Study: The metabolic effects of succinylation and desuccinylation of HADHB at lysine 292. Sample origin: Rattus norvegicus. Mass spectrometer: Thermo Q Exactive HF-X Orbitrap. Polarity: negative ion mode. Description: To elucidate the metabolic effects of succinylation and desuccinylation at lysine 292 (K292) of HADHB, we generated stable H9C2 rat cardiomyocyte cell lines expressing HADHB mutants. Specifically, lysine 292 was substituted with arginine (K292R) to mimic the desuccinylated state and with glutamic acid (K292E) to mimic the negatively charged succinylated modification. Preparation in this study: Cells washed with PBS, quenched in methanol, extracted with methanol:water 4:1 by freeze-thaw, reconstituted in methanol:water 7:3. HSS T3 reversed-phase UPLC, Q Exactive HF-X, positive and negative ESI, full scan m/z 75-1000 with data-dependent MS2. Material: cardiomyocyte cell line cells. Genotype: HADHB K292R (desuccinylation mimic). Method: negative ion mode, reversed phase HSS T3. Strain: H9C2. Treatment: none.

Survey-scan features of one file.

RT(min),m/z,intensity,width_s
4.12,249.9870,1.3e6,6
4.12,297.2423,8.9e5,5
4.12,94.9797,8.2e5,10
4.12,122.0059,7.7e5,5
4.13,239.0597,5.0e6,4
4.13,223.0286,2.5e6,3
4.13,492.9876,2.2e6,5
4.13,90.0337,2.1e6,7
4.13,242.0390,2.0e6,4
4.13,398.9485,1.0e6,6
4.13,336.9475,1.0e6,5
4.13,341.9849,1.0e6,5
4.13,238.9919,7.4e5,5
4.14,240.0425,5.7e6,4
4.14,203.0139,3.2e6,6
4.14,250.1440,8.5e5,124
4.15,353.1151,3.1e6,6
4.15,285.0747,3.1e6,5
4.15,223.0741,1.9e6,6
4.17,169.0857,4.5e6,10
4.17,384.0497,3.2e6,4
4.18,82.0697,3.8e6,3
4.18,224.0375,2.3e6,7
4.18,75.0077,1.4e6,14
4.19,246.0186,6.0e6,9
4.20,98.0650,5.0e6,7
4.20,126.4315,4.3e6,3
4.20,186.0161,3.8e6,8
4.20,274.1041,3.7e6,4
4.20,547.9580,2.4e6,77
4.20,144.0440,2.4e6,6
4.20,124.0471,2.3e6,4
4.20,238.0743,2.3e6,7
4.20,199.1692,2.1e6,222
4.20,291.0846,1.9e6,6
4.20,300.0215,1.2e6,7
4.21,454.1094,3.1e6,6
4.21,486.1375,2.5e6,3
4.21,179.0702,1.9e6,8
4.21,357.1135,1.8e6,5
4.21,96.9650,1.2e6,6
4.23,163.0393,1.6e6,26
4.23,284.0493,1.4e6,6
4.24,92.9269,4.9e6,49
4.24,222.0475,1.5e6,4
4.24,159.0291,1.3e6,69
4.24,158.0816,8.9e5,19
4.25,178.9871,1.4e6,5
4.25,146.0448,1.2e6,37
4.25,290.0659,1.1e6,15
4.27,203.0316,3.7e6,6
4.27,175.0965,2.0e6,5
4.27,152.0341,8.4e5,17
4.27,176.9350,7.7e5,18
4.27,372.1479,6.2e5,5
4.28,302.1430,1.5e6,4
4.28,288.1271,1.1e6,4
4.28,414.1308,9.4e5,4
4.28,302.0225,6.7e5,7
4.28,133.0495,6.6e5,15
4.29,276.9742,2.4e6,6
4.29,284.2678,1.2e6,18
4.29,114.0186,7.5e5,15
4.29,126.0303,6.6e5,6
4.29,247.0610,5.9e5,5
4.29,427.0240,5.2e5,15
4.29,127.0748,5.1e5,14
4.29,271.9398,5.0e5,14
4.30,233.0846,1.3e6,7
4.30,174.9460,7.2e5,14
4.32,224.0276,5.6e6,5
4.32,279.0113,3.1e6,5
4.32,225.0072,2.8e6,5
4.32,301.0592,2.2e6,5
4.32,227.0922,2.2e6,6
4.32,368.1079,1.4e6,5
4.32,109.0396,4.1e5,12
4.32,112.0393,4.1e5,5
4.33,225.0247,4.0e6,5
4.33,82.0699,6.6e5,5
4.33,297.2424,5.8e5,17
4.33,215.0322,4.7e5,13
4.33,226.0073,4.3e5,3
4.34,239.0771,3.5e6,281
4.34,141.0549,7.4e5,17
4.34,91.0544,6.9e5,4
4.34,279.2321,5.8e5,3
4.34,217.0478,5.6e5,5
4.34,98.9549,5.6e5,13
4.34,302.5328,4.8e5,12
4.34,209.0477,4.5e5,7
4.35,178.9722,4.4e6,66
4.35,215.1286,7.9e5,15
4.35,225.1124,7.0e5,15
4.35,213.1853,5.9e5,14
4.35,87.0109,5.7e5,14
4.35,182.9795,5.6e5,4
4.35,144.9908,5.1e5,14
4.37,243.0098,4.9e6,23
4.37,207.0223,1.4e6,4
4.37,297.4432,1.3e6,17
4.37,446.1944,1.1e6,9
4.37,213.0550,7.0e5,9
4.37,102.0550,6.7e5,18
4.37,282.2514,6.3e5,6
4.38,289.0090,8.9e5,12
4.38,464.1521,8.2e5,5
4.38,257.2383,4.6e5,11
4.39,214.1448,3.9e6,5
4.39,186.1127,1.8e6,7
4.39,118.9683,1.7e6,61
4.39,219.0660,6.9e5,7
4.39,574.2231,6.3e5,5
4.39,522.1577,6.0e5,5
4.39,145.0607,5.5e5,14
4.39,152.0710,5.5e5,11
4.39,136.0985,5.3e5,12
4.40,151.0387,5.9e6,6
4.40,208.9301,7.4e5,14
4.40,111.0441,4.7e5,13
4.42,243.1237,1.4e6,5
4.42,221.0842,1.1e6,7
4.42,165.0910,1.0e6,7
4.42,149.0236,7.0e5,12
4.42,102.0269,7.0e5,17
4.42,260.9758,6.6e5,14
4.42,191.0553,5.7e5,15
4.42,229.0112,5.4e5,6
4.42,156.8939,5.0e5,10
4.42,197.8074,4.9e5,13
4.42,160.8917,4.5e5,8
4.42,344.9779,4.2e5,7
4.42,239.0900,4.1e5,8
4.43,185.0813,2.2e6,9
4.43,149.0597,1.2e6,12
4.43,295.1188,6.3e5,8
4.43,261.9612,5.1e5,5
4.43,265.1059,4.9e5,5
4.43,153.0910,4.7e5,12
4.44,166.0135,4.2e6,7
4.44,177.0549,4.0e6,7
4.44,587.2862,1.8e6,5
4.44,245.1388,1.5e6,7
4.44,195.0648,1.4e6,4
4.44,294.4803,8.6e5,16
4.44,402.0098,4.3e5,14
4.45,113.0594,3.7e6,5
4.45,179.0342,1.2e6,8
4.45,133.0647,1.1e6,8
4.45,168.1022,7.6e5,5
4.45,264.1269,7.4e5,5
4.45,121.0384,7.1e5,8
4.45,212.9269,6.2e5,11
4.45,305.0234,4.3e5,5
4.47,506.6905,1.6e6,5
4.47,353.0128,8.6e5,4
4.47,196.0248,7.6e5,8
4.47,632.2837,6.9e5,5
4.47,94.9797,5.9e5,14
4.47,95.0240,5.3e5,14
4.47,138.0552,5.1e5,4
4.47,252.4900,4.1e5,6
4.47,116.0423,4.0e5,7
4.47,302.9848,4.0e5,4
4.48,136.8908,5.7e5,14
4.48,338.0475,5.5e5,14
4.48,144.0292,4.2e5,7
4.49,255.1228,1.5e6,5
4.49,183.9914,1.4e6,16
4.49,84.0081,8.1e5,14
4.49,113.9879,7.0e5,16
4.49,125.0592,6.8e5,5
4.49,99.9247,6.4e5,12
4.49,123.0077,5.5e5,14
4.49,108.9009,5.3e5,14
4.49,299.0078,4.5e5,5
4.49,384.1206,4.0e5,3
4.50,208.0064,1.9e6,5
4.50,158.0894,9.2e5,44
4.50,195.1015,8.7e5,8
4.50,180.9778,8.6e5,7
4.50,141.0910,7.5e5,14
4.50,119.9458,7.5e5,16
4.50,223.0633,6.2e5,4
4.50,153.0549,5.5e5,8
4.50,174.8862,4.8e5,11
4.50,201.9566,4.7e5,10
4.50,279.2324,4.4e5,8
4.52,211.0964,1.3e6,9
4.52,354.0505,6.8e5,6
4.52,126.0736,6.0e5,8
4.53,524.2077,2.3e6,5
4.54,299.0508,1.5e6,4
4.54,191.0733,1.4e6,4
4.55,199.0968,1.5e6,23
4.55,308.9573,1.5e6,23
4.55,269.9606,1.3e6,5
4.55,350.1079,1.2e6,242
4.55,108.0206,1.2e6,6
4.57,251.0918,2.1e6,6
4.57,322.9930,1.5e6,3
4.57,148.9926,1.1e6,3
4.58,225.0073,5.0e6,5
4.58,207.9596,2.4e6,6
4.58,301.0587,2.0e6,5
4.58,282.9661,1.1e6,7
4.58,150.4837,1.1e6,7
4.58,172.1418,1.1e6,77
4.58,294.1469,9.5e5,4
4.58,157.0498,9.2e5,16
4.58,115.0026,9.0e5,73
4.58,192.9576,8.9e5,62
4.58,301.0049,8.7e5,11
4.58,147.0290,8.0e5,89
4.58,177.0396,7.7e5,9
4.59,279.0118,2.2e6,5
4.59,269.2488,1.0e6,70
4.59,434.1307,8.4e5,21
4.60,134.9423,1.1e6,56
4.60,244.9845,9.9e5,20
4.62,299.0259,4.0e6,5
4.62,353.0123,8.2e5,4
4.62,146.9821,8.0e5,9
4.63,554.2139,2.9e6,4
4.63,301.0223,7.1e5,5
4.64,159.1015,5.9e6,5
4.65,181.1224,9.4e5,4
4.65,226.1438,8.8e5,4
4.65,123.0077,7.1e5,11
4.65,167.0704,6.1e5,4
4.65,127.0749,4.3e5,6
4.67,223.0955,1.7e6,4
4.67,168.1022,1.6e6,5
4.67,269.1400,1.4e6,5
4.67,193.0842,1.0e6,8
4.67,208.9835,9.9e5,9
4.67,322.1658,8.5e5,4
4.67,316.1583,7.1e5,4
4.67,108.0445,6.1e5,9
4.67,98.9549,5.5e5,49
4.67,365.1943,5.4e5,6
4.67,87.0109,4.6e5,37
4.68,171.0847,2.0e6,9
4.68,119.9458,7.3e5,19
4.68,153.0545,7.0e5,13
4.68,209.0663,6.8e5,12
4.68,241.1069,6.7e5,3
4.68,145.0608,6.7e5,26
4.68,153.0910,6.6e5,20
4.68,110.0236,6.1e5,18
4.68,245.1387,6.0e5,16
4.68,141.0548,5.8e5,43
4.68,112.9892,5.7e5,14
4.68,259.1186,5.7e5,4
4.68,149.0088,5.5e5,8
4.68,100.0030,5.1e5,19
4.68,130.0576,5.1e5,5
4.69,177.0549,5.5e6,5
4.69,302.1433,3.5e6,4
4.69,291.0609,1.2e6,14
4.69,284.9509,1.0e6,4
4.69,133.0647,7.7e5,11
4.69,155.0454,5.7e5,7
4.70,219.1057,2.6e6,5
4.70,229.0613,2.1e6,13
4.70,139.1116,1.4e6,10
4.70,225.0892,1.0e6,18
4.70,231.1234,9.7e5,8
4.70,271.1166,7.5e5,7
4.70,190.1161,7.3e5,10
4.70,156.0659,6.1e5,22
4.70,93.0336,6.1e5,29
4.70,116.0422,6.0e5,13
4.70,141.0910,5.7e5,13
4.70,343.2131,5.5e5,5
4.70,329.0916,4.7e5,6
4.72,137.0345,5.7e6,6
4.72,255.1229,1.4e6,4
4.72,117.0335,1.0e6,4
4.72,453.0503,8.3e5,4
4.72,297.2424,8.0e5,20
4.72,169.0498,6.9e5,12
4.72,231.0580,6.5e5,7
4.72,136.0988,4.8e5,8
4.72,84.9896,4.5e5,10
4.73,168.0296,3.8e6,5
4.73,415.0927,2.3e6,6
4.73,431.0686,2.1e6,5
4.73,391.0506,1.4e6,5
4.73,369.0682,9.7e5,5
4.73,127.1118,8.2e5,10
4.73,207.0783,7.5e5,10
4.73,269.0787,5.7e5,5
4.73,172.0979,5.0e5,12
4.73,91.0275,4.1e5,12
4.74,211.1335,2.5e6,7
4.74,256.9943,1.2e6,7
4.74,176.9350,7.9e5,13
4.74,347.0647,7.3e5,10
4.74,111.0075,7.3e5,76
4.74,176.0920,7.2e5,9
4.74,180.9887,5.7e5,19
4.74,299.0074,5.2e5,12
4.74,146.0237,5.1e5,11
4.74,165.0551,4.5e5,6
4.75,253.1437,2.1e6,5
4.75,229.1438,1.7e6,5
4.75,208.9301,9.5e5,42
4.75,271.1550,8.0e5,4
4.75,109.0284,5.4e5,7
4.75,88.9869,4.8e5,74
4.75,103.0025,4.0e5,4
4.77,277.1076,1.9e6,7
4.77,174.9458,6.6e5,32
4.77,427.1900,6.4e5,4
4.77,201.9563,6.0e5,13
4.77,345.2273,5.2e5,7
4.77,96.9210,5.1e5,38
4.77,301.2017,4.1e5,7
4.78,180.0295,2.2e6,6
4.78,132.8667,1.2e6,98
4.78,119.0380,8.6e5,19
4.78,179.0343,6.5e5,27
4.78,157.0127,6.1e5,33
4.78,96.9758,5.4e5,17
4.78,316.9787,4.1e5,6
4.78,529.9485,4.0e5,6
4.79,187.1335,3.8e6,5
4.79,179.0553,3.6e6,328
4.79,301.0049,5.7e5,4
4.79,184.0610,5.5e5,4
4.79,243.1593,4.7e5,7
4.79,236.1264,4.4e5,3
4.79,144.0293,4.0e5,4
4.79,156.8939,4.0e5,5
4.80,340.1220,2.5e6,7
4.80,142.0193,1.9e6,83
4.80,163.0755,9.8e5,8
4.80,243.1236,5.5e5,10
4.80,460.2116,4.9e5,8
4.80,170.0445,4.3e5,12
4.82,492.1246,1.6e6,4
4.82,281.1396,1.0e6,16
4.82,342.1467,7.0e5,6
4.82,149.0236,4.9e5,13
4.83,285.0335,3.4e6,4
4.83,143.0341,1.6e6,98
4.83,279.1237,1.3e6,5
4.83,223.0828,1.1e6,4
4.83,236.0953,9.6e5,7
4.84,281.2486,2.4e6,330
4.84,259.1123,1.2e6,7
4.84,257.1387,1.0e6,7
4.84,259.1551,8.3e5,6
4.84,193.0898,8.1e5,8
4.84,191.0553,6.7e5,22
4.85,287.1394,1.8e6,4
4.85,299.0958,9.7e5,8
4.85,297.4432,9.2e5,31
4.85,284.1341,7.0e5,4
4.85,242.0793,6.5e5,29
4.85,127.1432,6.2e5,5
4.85,558.9007,4.7e5,7
4.85,155.1066,4.6e5,16
4.85,96.9552,4.4e5,7
4.85,156.0290,4.0e5,8
4.87,186.1660,1.9e6,4
4.87,207.1414,1.4e6,4
4.87,302.1067,1.1e6,6
4.87,614.2211,1.1e6,3
4.87,361.0424,1.0e6,9
4.87,299.1855,6.7e5,25
4.87,144.9906,6.3e5,32
4.87,160.8917,5.9e5,31
4.87,78.9607,4.9e5,12
4.87,187.0604,4.6e5,10
4.87,181.0087,4.1e5,13
4.88,154.0913,1.9e6,3
4.88,127.0388,1.0e6,76
4.88,184.1041,1.0e6,7
4.88,300.1064,6.1e5,5
4.88,121.0383,5.9e5,17
4.88,181.0859,5.6e5,38
4.88,280.9822,5.0e5,18
4.88,600.3179,4.5e5,8
4.88,108.9009,4.4e5,42
4.89,166.0134,1.8e6,8
4.89,278.1428,1.3e6,4
4.89,253.2172,7.8e5,73
4.89,194.9880,4.9e5,13
4.90,197.0801,1.1e6,7
4.90,150.0147,8.0e5,7
4.90,259.0096,5.7e5,9
4.90,224.1226,4.5e5,6
4.92,246.1701,5.6e6,4
4.92,213.1124,2.8e6,7
4.92,193.0987,2.3e6,10
4.92,222.1254,1.1e6,2
4.92,315.2279,9.4e5,2
4.92,269.1756,6.4e5,4
